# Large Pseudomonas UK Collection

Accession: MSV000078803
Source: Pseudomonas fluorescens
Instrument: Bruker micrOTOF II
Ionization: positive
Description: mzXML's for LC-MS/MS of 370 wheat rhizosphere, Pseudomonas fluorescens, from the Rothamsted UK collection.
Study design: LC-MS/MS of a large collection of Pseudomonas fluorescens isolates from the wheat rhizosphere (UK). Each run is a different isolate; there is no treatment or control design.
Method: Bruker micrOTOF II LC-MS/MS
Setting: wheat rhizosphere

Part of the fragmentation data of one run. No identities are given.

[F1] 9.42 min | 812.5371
808.8956 999
809.5880 901
809.2166 647

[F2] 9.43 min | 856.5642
852.9280 999
853.6188 822
854.2598 700
853.9512 611
283.2709 605

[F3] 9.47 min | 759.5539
647.4805 999
535.3442 599
648.4791 459
423.2106 223
536.3421 133
757.4557 108
649.4850 106
517.3332 95
194.9951 74

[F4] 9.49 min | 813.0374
809.5903 999
311.3043 618
809.2194 548

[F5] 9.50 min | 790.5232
788.8766 999

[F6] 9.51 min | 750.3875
709.4155 999
711.4163 482
710.4186 466
712.4167 128
693.3812 102
694.3848 48
695.3802 43

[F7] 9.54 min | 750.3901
709.4257 999
710.4282 517
711.4253 493
712.4254 154
693.3910 90
695.3884 52
694.3924 51

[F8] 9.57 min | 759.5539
757.4680 999
194.9998 69
478.2534 57
563.5298 55
413.2205 54
327.2323 45

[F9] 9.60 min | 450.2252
384.2169 999

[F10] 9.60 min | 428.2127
428.2385 999
427.2328 18

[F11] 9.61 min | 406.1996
406.2260 999

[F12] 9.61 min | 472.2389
469.2651 999
469.9369 373
470.2643 131
435.2347 110

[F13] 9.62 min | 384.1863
384.2085 999

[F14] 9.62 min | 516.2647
513.2943 999
513.9642 354
469.2682 291
514.2926 134
493.2703 91
469.9360 82
450.2526 59
479.2599 59
480.2642 53

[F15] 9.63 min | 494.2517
469.2646 999
469.9325 400
470.2669 300
492.2811 153
428.2358 120

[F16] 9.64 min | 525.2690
523.2872 999
522.6298 671
522.9536 516
494.2898 420
522.2919 419
264.2644 360
522.8009 339
494.7787 241
498.9541 208
523.6270 139

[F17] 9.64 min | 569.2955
567.3223 999
538.3138 911
566.9897 549
566.6528 486
304.2992 469
566.8293 319
538.8134 264
542.6431 186
278.2780 178
566.3189 159
567.6548 155
513.2979 153
543.3277 146

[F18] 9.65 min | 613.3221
611.3443 999
582.3432 796
582.8364 500
611.0273 261
591.3201 194
611.6874 165
610.6772 156
583.3424 133

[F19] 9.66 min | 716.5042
575.4963 999
576.5001 406
577.5099 335
714.4000 275
714.9049 145
578.5143 57

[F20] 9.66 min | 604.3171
602.3268 999

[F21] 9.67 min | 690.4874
549.4799 999
550.4818 453
551.4929 343
280.2522 72
311.2429 67
552.5012 57
282.2662 42

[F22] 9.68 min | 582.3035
525.2805 999

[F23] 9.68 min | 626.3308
626.3432 999
625.3296 74
625.6709 37

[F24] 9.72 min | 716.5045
575.4937 999
576.4960 419
577.5087 326
714.3989 221
714.8983 220
578.5157 104
713.3705 53
